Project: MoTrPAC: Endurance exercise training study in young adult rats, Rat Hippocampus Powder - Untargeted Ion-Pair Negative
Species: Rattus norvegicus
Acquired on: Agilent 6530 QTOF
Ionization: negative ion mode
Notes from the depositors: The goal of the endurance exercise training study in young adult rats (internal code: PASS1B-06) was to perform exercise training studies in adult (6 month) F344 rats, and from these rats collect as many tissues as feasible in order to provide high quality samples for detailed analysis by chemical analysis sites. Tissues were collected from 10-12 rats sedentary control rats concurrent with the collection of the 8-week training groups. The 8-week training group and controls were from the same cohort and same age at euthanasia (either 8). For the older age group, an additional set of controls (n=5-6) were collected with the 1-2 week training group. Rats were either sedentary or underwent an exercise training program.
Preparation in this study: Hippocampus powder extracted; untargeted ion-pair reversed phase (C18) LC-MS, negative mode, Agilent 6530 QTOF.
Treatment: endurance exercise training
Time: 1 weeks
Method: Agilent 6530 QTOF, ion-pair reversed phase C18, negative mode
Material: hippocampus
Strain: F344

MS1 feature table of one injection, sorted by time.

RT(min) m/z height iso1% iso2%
12.24 143.991 1.0e3 - -
12.26 507.975 1.6e3 - -
12.26 119.036 1.5e3 - -
12.26 669.007 1.3e3 32 -
12.26 468.963 1.3e3 - -
12.26 629.993 1.2e3 - -
12.27 587.004 2.1e3 - -
12.27 627.019 1.8e3 - -
12.27 703.006 1.2e3 - -
12.27 299.006 1.0e3 - -
12.29 463.013 3.5e3 19 -
12.29 547.990 2.2e3 - -
12.29 589.978 2.1e3 35 -
12.29 456.996 2.1e3 - -
12.29 430.330 1.9e3 - -
12.29 217.003 1.4e3 - -
12.29 583.961 1.3e3 - -
12.29 671.982 1.3e3 - -
12.29 427.354 1.3e3 - -
12.29 389.241 1.2e3 - -
12.31 545.016 2.1e3 - -
12.31 538.998 1.9e3 - -
12.31 621.002 1.9e3 - -
12.31 465.988 1.8e3 - -
12.31 276.992 1.3e3 - -
12.31 374.992 1.2e3 - -
12.31 662.990 1.2e3 - -
12.32 381.009 2.1e3 - -
12.32 505.003 1.8e3 - -
12.32 422.998 1.4e3 - -
12.34 225.927 2.7e3 - -
12.34 243.899 1.1e3 - -
12.46 414.261 2.5e3 - -
12.46 308.996 1.2e3 - -
12.46 911.472 9.9e2 - -
12.52 905.749 1.2e3 - -
12.52 650.815 9.7e2 - -
12.54 294.981 1.9e3 - -
12.57 879.889 1.0e3 57 -
12.59 820.768 9.9e2 - -
12.64 595.023 1.0e3 - -
12.64 639.029 1.0e3 - -
12.72 741.027 9.8e2 - -
12.77 1160.678 1.3e3 - -
12.79 599.004 1.1e3 - -
12.80 115.921 1.3e3 - -
12.80 339.303 1.1e3 - -
12.80 673.037 1.0e3 58 -
12.82 593.024 1.3e3 - -
12.82 677.024 1.3e3 - -
12.82 717.035 9.6e2 - -
12.84 472.005 1.8e3 - -
12.84 474.235 1.4e3 - -
12.84 665.031 1.1e3 - -
12.84 697.035 1.0e3 - -
12.85 723.046 1.2e3 - -
12.85 721.033 1.1e3 - -
12.85 425.339 1.1e3 - -
12.87 695.037 1.0e3 - -
12.87 753.027 9.6e2 - -
12.89 607.043 1.2e3 - -
12.89 769.041 1.0e3 - -
12.90 669.040 1.3e3 - -
12.90 685.038 1.3e3 - -
12.92 609.029 1.4e3 - -
12.92 505.011 1.2e3 - -
12.92 705.050 1.1e3 - -
12.92 601.028 1.0e3 - -
12.94 955.972 1.4e3 - -
12.94 751.044 1.2e3 - -
12.94 735.038 1.1e3 - -
12.94 737.043 1.0e3 - -
12.95 625.029 1.4e3 - -
12.95 637.027 1.2e3 - -
12.95 719.041 1.0e3 - -
12.95 559.035 9.6e2 - -
12.97 691.034 1.5e3 - -
12.97 741.033 1.4e3 - -
12.97 649.026 1.3e3 - -
12.97 705.032 1.2e3 - -
12.97 554.008 1.0e3 - -
12.97 529.032 1.0e3 - -
12.97 855.036 9.8e2 - -
12.97 563.018 9.7e2 - -
12.99 655.037 1.3e3 - -
12.99 733.029 1.2e3 - -
12.99 569.033 1.2e3 - -
12.99 621.042 1.1e3 - -
12.99 845.031 1.1e3 - -
12.99 603.016 1.0e3 - -
12.99 571.040 9.9e2 - -
13.00 558.328 3.6e3 - -
13.00 723.035 1.3e3 55 -
13.00 428.276 1.2e3 - -
13.00 763.039 9.7e2 - -
13.02 711.035 1.3e3 - -
13.02 709.037 1.3e3 - -
13.02 643.045 1.3e3 - -
13.02 593.036 1.2e3 - -
13.02 545.023 1.2e3 - -
